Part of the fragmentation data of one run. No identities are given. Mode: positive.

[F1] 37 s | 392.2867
102.9003 , 7
105.9774 , 6
143.8564 , 10
149.0234 , 100
155.8430 , 6
167.0338 , 27
168.0380 , 8
207.7938 , 9
257.3122 , 11
261.2932 , 6
274.3383 , 7
277.3056 , 6
279.1595 , 18
284.0663 , 25
296.9376 , 6
313.2145 , 7
335.1338 , 11
340.2997 , 7
373.4047 , 9
389.7593 , 15
389.8674 , 9

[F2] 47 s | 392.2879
149.0232 , 100
158.0850 , 7
167.0335 , 29
190.8770 , 6
196.2115 , 7
207.7928 , 11
215.2753 , 6
237.9461 , 6
240.1491 , 7
256.7148 , 7
279.1580 , 13
282.7904 , 5
284.0661 , 26
320.3818 , 7
329.8232 , 8
348.9741 , 6
354.1978 , 6
361.4176 , 6
373.4226 , 10
389.7570 , 17

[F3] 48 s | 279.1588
67.9902 , 3
99.1242 , 2
136.1371 , 3
141.9674 , 3
149.0235 , 100
179.9847 , 3
205.0866 , 4
257.2700 , 3
257.3205 , 3
275.7417 , 3

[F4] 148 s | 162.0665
54.9324 , 31
66.9618 , 40
72.9570 , 35
80.9536 , 34
116.0474 , 31
120.0560 , 100
128.1074 , 81
143.8853 , 41
157.8553 , 41
162.0666 , 98

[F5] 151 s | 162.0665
58.9631 , 41
61.9655 , 36
77.9587 , 39
79.0536 , 36
88.0518 , 42
111.9961 , 40
113.9475 , 42
117.0268 , 43
117.9177 , 36
117.9442 , 53
119.9077 , 52
127.0570 , 46
128.1073 , 59
129.8482 , 39
153.0642 , 100
162.0664 , 70

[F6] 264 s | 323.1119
94.0282 , 5
97.9017 , 5
129.1384 , 5
140.9144 , 5
171.9125 , 5
182.8471 , 5
190.9124 , 5
207.8122 , 9
208.2204 , 5
214.0613 , 4
219.8139 , 4
219.8219 , 6
250.8152 , 5
257.3167 , 7
271.3301 , 4
273.1316 , 4
284.0658 , 21
292.0400 , 5
299.0913 , 26
317.1016 , 100
318.1056 , 7

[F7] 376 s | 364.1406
136.0619 , 11
143.0858 , 3
143.8820 , 3
155.9260 , 2
183.0803 , 100
184.0838 , 12
201.0908 , 20
207.8220 , 3
212.7631 , 2
228.7418 , 2
229.0858 , 5
244.0825 , 33
245.0871 , 2
250.0115 , 2
284.0656 , 7
329.8289 , 3
343.7882 , 2

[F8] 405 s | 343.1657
89.9870 , 3
143.0016 , 2
156.1135 , 2
161.0712 , 7
176.8276 , 2
182.9974 , 2
192.2336 , 2
207.8319 , 2
217.1335 , 100
218.1369 , 8
221.9533 , 2
234.2460 , 2
235.0859 , 2
248.9759 , 2
257.3185 , 2
284.0656 , 11
284.1645 , 2
314.1861 , 60
315.1697 , 26
315.1897 , 13
318.0470 , 2
329.8474 , 4

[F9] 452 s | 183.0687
136.0757 , 23
137.0792 , 2
138.0571 , 2
154.0862 , 17
159.9690 , 2
160.0518 , 18
169.0570 , 100
178.0623 , 6

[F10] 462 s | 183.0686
113.9639 , 2
136.0757 , 25
137.0792 , 2
141.9583 , 4
154.0862 , 18
159.9693 , 7
160.0520 , 14
169.0571 , 100
178.0626 , 7

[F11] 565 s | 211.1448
55.9202 , 2
69.0832 , 3
84.9598 , 10
89.9840 , 4
125.9010 , 2
125.9864 , 86
133.0799 , 2
136.1263 , 2
139.0097 , 2
143.9969 , 100
162.0077 , 16
167.0130 , 11
168.1386 , 5
185.0234 , 6
185.1651 , 8

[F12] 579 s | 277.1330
72.9765 , 3
89.9845 , 5
156.1389 , 4
207.8121 , 7
220.1119 , 100
221.1152 , 12
245.1389 , 4
250.0020 , 6
257.3149 , 6
262.2313 , 4

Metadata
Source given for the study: Actinobacteria
Project: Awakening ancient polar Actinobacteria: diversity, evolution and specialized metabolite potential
